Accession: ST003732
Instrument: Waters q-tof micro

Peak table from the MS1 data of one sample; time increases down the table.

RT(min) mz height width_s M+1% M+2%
8.56 939.783 2.7e3 2 54 -
8.56 577.522 1.8e3 4 - -
8.56 1008.891 1.8e3 9 - -
8.56 944.839 1.3e3 3 - -
8.56 871.776 1.6e3 3 - -
8.56 819.780 6.7e3 3 49 19
8.56 945.852 2.2e3 1 - -
8.56 301.142 1.6e3 6 - -
8.57 877.833 9.2e3 3 - -
8.57 859.743 4.6e3 3 31 -
8.57 892.835 8.7e3 4 - -
8.58 369.352 1.1e4 4 26 -
8.58 565.552 3.0e3 3 - -
8.58 912.844 1.5e3 2 - -
8.58 793.763 5.3e3 2 56 12
8.58 913.762 2.8e3 5 54 -
8.58 179.036 1.5e3 22 - -
8.59 831.720 1.0e4 3 63 28
8.59 897.788 3.6e3 4 61 25
8.59 551.507 2.1e3 2 - -
8.59 851.817 5.1e3 3 - -
8.59 894.846 1.6e3 2 - -
8.59 919.817 3.9e3 2 - -
8.59 871.774 2.2e3 2 - -
8.59 859.758 2.1e3 1 - -
8.60 866.821 4.8e3 5 - -
8.60 913.772 2.1e3 2 61 -
8.60 918.831 1.5e3 2 - -
8.60 936.793 1.6e3 2 - -
8.61 914.853 2.7e3 5 - -
8.61 887.746 1.8e3 3 - -
8.61 914.845 3.4e3 3 58 -
8.61 920.813 1.6e3 4 - -
8.61 935.781 2.5e3 3 - -
8.61 932.853 2.1e3 2 - -
8.62 894.798 1.7e3 3 44 -
8.62 965.834 1.7e3 3 - -
8.64 893.791 2.9e3 2 - -
8.64 1005.828 2.5e3 4 72 -
8.64 888.839 2.4e3 4 - -
8.64 989.851 2.1e3 3 - -
8.64 963.835 6.7e3 4 66 -
8.64 979.808 6.5e3 4 71 -
8.64 984.894 4.3e3 6 86 59
8.65 999.905 2.0e3 5 - -
8.65 973.891 4.6e3 4 - -
8.65 935.900 1.5e3 2 - -
8.66 721.506 3.6e3 17 - -
8.66 974.897 2.9e3 4 - -
8.66 981.811 1.9e3 4 - -
8.66 915.858 1.8e3 2 - -
8.66 914.839 1.7e3 3 - -
8.66 301.140 1.3e3 4 - -
8.66 1010.909 2.2e3 4 57 31
8.66 1005.802 1.4e3 2 - -
8.67 961.887 2.0e3 4 - -
8.67 722.509 2.0e3 25 - -
8.68 708.509 1.6e3 12 - -
8.68 935.876 2.6e3 4 - -
8.69 947.874 5.7e3 3 78 27
8.70 963.847 2.3e3 1 - -
8.70 909.859 3.0e3 4 - -
8.71 921.862 6.9e3 2 63 22
8.71 937.810 2.3e3 3 - -
8.72 912.790 2.1e3 4 - -
8.72 973.901 1.4e3 2 62 -
8.73 102.128 2.5e3 21 - -
8.73 946.875 1.6e3 3 - -
8.75 951.833 1.4e3 3 80 -
8.75 721.509 2.9e3 1 - -
8.75 967.806 1.3e3 3 84 -
8.75 922.850 1.4e3 5 - -
8.76 890.853 2.9e3 3 - -
8.76 905.856 1.6e3 1 - -
8.76 895.813 3.0e3 4 64 -
8.76 301.141 1.9e3 5 - -
8.77 195.124 1.4e3 2 - -
8.78 865.841 7.4e3 3 - -
8.78 891.855 2.7e3 4 - -
8.78 847.806 2.2e3 2 43 -
8.78 885.769 9.8e3 3 61 28
8.78 906.864 3.8e3 3 - -
8.78 591.573 3.6e3 1 49 -
8.78 892.862 2.8e3 2 - -
8.78 920.869 2.3e3 3 - -
8.79 369.351 5.0e3 3 39 -
8.79 905.867 3.8e3 3 - -
8.79 866.845 3.6e3 3 43 -
8.79 847.814 2.3e3 2 - -
8.81 838.822 1.0e4 3 70 19
8.81 565.555 1.0e4 2 33 -
8.81 859.751 9.6e3 3 56 26
8.81 821.795 3.9e3 2 55 -
8.81 879.847 4.4e3 2 60 -
8.82 301.141 1.7e3 3 - -
8.83 986.910 1.1e4 3 79 40
8.83 1013.929 2.3e3 4 67 30
8.83 1028.947 1.8e3 3 - -
8.83 1007.840 5.9e3 3 65 35
8.83 1033.853 1.8e3 5 65 -
